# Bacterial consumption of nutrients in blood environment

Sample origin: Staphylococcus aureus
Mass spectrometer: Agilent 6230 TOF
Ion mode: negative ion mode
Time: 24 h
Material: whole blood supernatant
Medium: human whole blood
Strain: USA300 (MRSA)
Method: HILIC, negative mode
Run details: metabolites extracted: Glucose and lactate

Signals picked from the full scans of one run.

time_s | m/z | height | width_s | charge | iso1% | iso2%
83 | 955.035 | 1.3e4 | 7 | - | - | -
83 | 1015.038 | 1.2e4 | 6 | - | - | -
83 | 1013.046 | 1.2e4 | 6 | - | - | -
83 | 1117.053 | 1.2e4 | 6 | - | - | -
83 | 1065.049 | 1.2e4 | 5 | - | - | -
83 | 817.025 | 1.2e4 | 7 | - | - | -
83 | 1059.045 | 1.2e4 | 4 | - | - | -
83 | 857.027 | 1.2e4 | 7 | - | - | -
83 | 987.040 | 1.2e4 | 7 | - | - | -
83 | 1051.044 | 1.2e4 | 6 | - | - | -
83 | 965.037 | 1.2e4 | 8 | - | - | -
83 | 1039.039 | 1.2e4 | 4 | - | - | -
83 | 1079.051 | 1.2e4 | 6 | - | - | -
83 | 1067.046 | 1.2e4 | 6 | - | - | -
83 | 1069.050 | 1.1e4 | 4 | - | - | -
83 | 829.026 | 1.1e4 | 5 | - | - | -
83 | 1047.047 | 1.1e4 | 4 | - | - | -
83 | 1041.047 | 1.1e4 | 7 | - | - | -
83 | 1095.044 | 1.1e4 | 4 | - | - | -
83 | 1083.049 | 1.0e4 | 4 | - | - | -
83 | 110.898 | 9.7e3 | 9 | - | - | -
84 | 158.951 | 3.1e4 | 3 | - | - | -
84 | 498.291 | 2.5e4 | 9 | - | - | -
84 | 953.036 | 1.5e4 | 8 | - | - | -
84 | 913.035 | 1.5e4 | 7 | - | - | -
84 | 945.037 | 1.5e4 | 5 | - | - | -
84 | 923.032 | 1.5e4 | 8 | - | - | -
84 | 937.033 | 1.5e4 | 7 | - | - | -
84 | 901.032 | 1.4e4 | 8 | - | - | -
84 | 849.029 | 1.4e4 | 7 | - | - | -
84 | 939.034 | 1.4e4 | 8 | - | - | -
84 | 893.029 | 1.4e4 | 8 | - | - | -
84 | 835.027 | 1.4e4 | 8 | - | - | -
84 | 921.032 | 1.4e4 | 7 | - | - | -
84 | 881.031 | 1.4e4 | 7 | - | - | -
84 | 883.030 | 1.4e4 | 6 | - | - | -
84 | 839.023 | 1.4e4 | 7 | - | - | -
84 | 897.031 | 1.4e4 | 8 | - | - | -
84 | 845.023 | 1.4e4 | 6 | - | - | -
84 | 951.035 | 1.4e4 | 8 | - | - | -
84 | 693.469 | 1.4e4 | 7 | - | - | -
84 | 877.030 | 1.3e4 | 6 | - | - | -
84 | 891.030 | 1.3e4 | 8 | - | - | -
84 | 521.207 | 1.3e4 | 6 | - | - | -
84 | 807.016 | 1.3e4 | 8 | - | - | -
84 | 811.021 | 1.3e4 | 6 | - | - | -
84 | 995.039 | 1.3e4 | 6 | - | - | -
84 | 879.032 | 1.3e4 | 7 | - | - | -
84 | 919.034 | 1.3e4 | 8 | - | - | -
84 | 825.026 | 1.3e4 | 7 | - | - | -
84 | 851.030 | 1.3e4 | 8 | - | - | -
84 | 1053.046 | 1.3e4 | 4 | - | - | -
84 | 827.026 | 1.2e4 | 7 | - | - | -
84 | 853.027 | 1.2e4 | 7 | - | - | -
84 | 1005.036 | 1.2e4 | 8 | - | - | -
84 | 739.012 | 1.1e4 | 6 | - | - | -
84 | 803.026 | 1.1e4 | 7 | - | - | -
84 | 787.019 | 1.1e4 | 5 | - | - | -
84 | 767.022 | 1.1e4 | 5 | - | - | -
84 | 781.020 | 1.1e4 | 5 | - | - | -
85 | 532.840 | 2.6e4 | 9 | - | - | -
85 | 236.955 | 2.1e4 | 4 | - | - | -
85 | 475.005 | 1.6e4 | 6 | - | - | -
85 | 434.864 | 1.5e4 | 8 | - | - | -
85 | 572.996 | 1.4e4 | 7 | - | - | -
85 | 596.266 | 1.3e4 | 5 | - | - | -
85 | 536.977 | 1.0e4 | 4 | - | - | -
87 | 194.859 | 1.9e4 | 4 | - | - | -
88 | 310.998 | 3.3e4 | 8 | - | - | -
88 | 453.029 | 3.1e4 | 7 | - | - | -
88 | 439.012 | 3.1e4 | 6 | - | - | -
88 | 216.928 | 2.2e4 | 7 | - | - | -
88 | 428.856 | 2.0e4 | 42 | - | - | -
88 | 252.017 | 1.9e4 | 6 | - | - | -
89 | 252.904 | 3.2e4 | 7 | - | - | -
89 | 328.990 | 2.8e4 | 6 | - | - | -
89 | 114.933 | 2.7e4 | 5 | - | - | -
89 | 224.023 | 2.4e4 | 7 | - | - | -
89 | 286.981 | 2.3e4 | 8 | - | - | -
89 | 156.924 | 2.3e4 | 9 | - | - | -
89 | 212.912 | 2.2e4 | 12 | - | - | -
89 | 254.905 | 1.9e4 | 6 | - | - | -
89 | 296.986 | 1.9e4 | 5 | - | - | -
89 | 1057.894 | 1.4e4 | 7 | - | - | -
89 | 410.999 | 1.3e4 | 5 | - | - | -
89 | 498.912 | 9.8e3 | 8 | - | - | -
89 | 716.841 | 9.2e3 | 4 | - | - | -
90 | 1055.893 | 3.2e4 | 10 | - | - | -
90 | 136.941 | 2.8e4 | 5 | - | - | -
90 | 700.868 | 2.4e4 | 7 | - | - | -
90 | 217.026 | 2.3e4 | 6 | - | - | -
90 | 169.832 | 2.2e4 | 4 | - | - | -
90 | 798.845 | 2.1e4 | 9 | - | - | -
90 | 151.026 | 1.9e4 | 6 | - | - | -
90 | 491.229 | 1.8e4 | 14 | - | - | -
90 | 505.242 | 1.6e4 | 8 | - | - | -
90 | 477.213 | 1.2e4 | 12 | - | - | -
90 | 602.892 | 9.4e3 | 5 | - | - | -
91 | 479.188 | 3.1e4 | 9 | 1 | 30 | -
91 | 514.282 | 2.9e4 | 4 | - | - | -
91 | 314.016 | 2.8e4 | 4 | - | - | -
91 | 231.967 | 2.6e4 | 17 | - | - | -
91 | 394.057 | 2.5e4 | 4 | - | - | -
91 | 493.209 | 2.4e4 | 10 | 1 | 35 | -
91 | 619.287 | 2.3e4 | 4 | 1 | 37 | -
91 | 1175.070 | 2.2e4 | 4 | - | - | -
91 | 650.962 | 2.0e4 | 4 | - | - | -
91 | 234.987 | 2.0e4 | 6 | - | - | -
91 | 79.957 | 1.6e4 | 4 | - | - | -
91 | 280.005 | 1.4e4 | 4 | - | - | -
91 | 498.139 | 1.3e4 | 6 | - | - | -
91 | 364.120 | 1.2e4 | 4 | - | - | -
91 | 213.008 | 1.1e4 | 9 | - | - | -
91 | 814.820 | 9.0e3 | 5 | - | - | -
92 | 308.985 | 2.5e4 | 5 | - | - | -
92 | 601.054 | 2.2e4 | 4 | - | - | -
92 | 596.884 | 2.1e4 | 11 | - | - | -
92 | 599.318 | 1.9e4 | 5 | - | - | -
92 | 459.948 | 1.8e4 | 4 | - | - | -
92 | 117.017 | 1.7e4 | 6 | - | - | -
92 | 748.938 | 1.5e4 | 4 | - | - | -
93 | 426.128 | 2.9e4 | 5 | - | - | -
93 | 694.861 | 2.0e4 | 10 | - | - | -
93 | 284.986 | 1.9e4 | 23 | - | - | -
93 | 531.003 | 1.6e4 | 7 | - | - | -
93 | 494.098 | 1.4e4 | 7 | - | - | -
93 | 846.916 | 1.1e4 | 4 | - | - | -
93 | 486.913 | 9.8e3 | 6 | - | - | -
94 | 558.930 | 2.2e4 | 5 | - | - | -
94 | 524.104 | 1.9e4 | 7 | - | - | -
94 | 872.307 | 1.8e4 | 11 | 1 | 40 | -
94 | 700.173 | 1.2e4 | 8 | - | - | -
94 | 184.992 | 9.7e3 | 6 | - | - | -
94 | 660.227 | 6.1e3 | 8 | - | - | -
95 | 479.021 | 2.6e4 | 7 | - | - | -
95 | 196.893 | 1.6e4 | 5 | - | - | -
95 | 413.098 | 1.5e4 | 13 | - | - | -
95 | 381.045 | 1.4e4 | 7 | - | - | -
95 | 555.210 | 1.4e4 | 15 | 1 | 34 | -
95 | 653.189 | 1.3e4 | 9 | - | - | -
95 | 412.122 | 1.3e4 | 6 | - | - | -
95 | 576.997 | 1.1e4 | 7 | - | - | -
95 | 378.072 | 9.7e3 | 6 | - | - | -
95 | 335.957 | 7.6e3 | 7 | - | - | -
95 | 719.205 | 7.2e3 | 7 | - | - | -
95 | 684.829 | 6.3e3 | 6 | - | - | -
96 | 1115.948 | 2.5e4 | 11 | 1 | 28 | -
96 | 531.214 | 2.1e4 | 13 | - | - | -
96 | 586.853 | 2.0e4 | 11 | - | - | -
96 | 621.228 | 1.1e4 | 5 | - | - | -
96 | 552.083 | 1.0e4 | 4 | - | - | -
96 | 62.963 | 1.0e4 | 11 | - | - | -
96 | 456.101 | 1.0e4 | 7 | - | - | -
96 | 92.006 | 7.1e3 | 10 | - | - | -
96 | 178.934 | 7.0e3 | 5 | - | - | -
96 | 434.854 | 6.5e3 | 5 | - | - | -
97 | 629.189 | 2.3e4 | 11 | 1 | 26 | -
97 | 392.903 | 2.3e4 | 15 | - | - | -
97 | 608.834 | 1.8e4 | 13 | - | - | -
97 | 624.807 | 1.4e4 | 15 | - | - | -
97 | 632.787 | 1.1e4 | 14 | - | - | -
97 | 631.201 | 9.0e3 | 9 | - | - | -
97 | 496.862 | 7.9e3 | 8 | - | - | -
97 | 111.867 | 6.1e3 | 6 | - | - | -
98 | 233.947 | 2.7e4 | 17 | - | - | -
98 | 664.253 | 7.0e3 | 9 | - | - | -
98 | 869.066 | 6.2e3 | 5 | - | - | -
99 | 236.950 | 1.3e4 | 7 | - | - | -
99 | 671.134 | 1.2e4 | 9 | - | - | -
99 | 965.063 | 9.9e3 | 8 | - | - | -
99 | 605.188 | 9.2e3 | 12 | - | - | -
99 | 883.061 | 8.1e3 | 6 | - | - | -
99 | 826.771 | 8.1e3 | 13 | - | - | -
99 | 860.483 | 7.3e3 | 6 | - | - | -
99 | 503.974 | 7.3e3 | 7 | - | - | -
99 | 785.083 | 7.0e3 | 6 | - | - | -
99 | 1038.003 | 6.2e3 | 8 | - | - | -
99 | 510.092 | 6.2e3 | 7 | - | - | -
100 | 867.086 | 3.4e4 | 10 | 1 | 26 | -
100 | 987.045 | 1.3e4 | 9 | - | - | -
100 | 747.130 | 9.9e3 | 8 | - | - | -
100 | 115.919 | 9.3e3 | 10 | - | - | -
100 | 378.913 | 7.5e3 | 9 | - | - | -
100 | 525.958 | 6.8e3 | 6 | - | - | -
101 | 507.122 | 2.4e4 | 22 | - | - | -
101 | 154.966 | 1.2e4 | 10 | - | - | -
101 | 1085.023 | 9.6e3 | 10 | - | - | -
101 | 386.974 | 7.6e3 | 11 | - | - | -
101 | 142.927 | 6.5e3 | 9 | - | - | -
102 | 650.226 | 3.0e4 | 9 | 1 | 34 | -
102 | 126.996 | 2.7e4 | 7 | - | - | -
102 | 442.086 | 2.7e4 | 11 | - | - | -
102 | 642.243 | 2.7e4 | 7 | 1 | 36 | -
102 | 544.266 | 2.3e4 | 5 | - | - | -
102 | 571.130 | 1.9e4 | 15 | - | - | -
102 | 768.019 | 8.0e3 | 12 | - | - | -
103 | 622.273 | 2.4e4 | 7 | 1 | 34 | -
103 | 620.261 | 2.3e4 | 7 | - | - | -
103 | 364.056 | 2.2e4 | 9 | - | - | -
103 | 418.041 | 1.9e4 | 11 | - | - | -
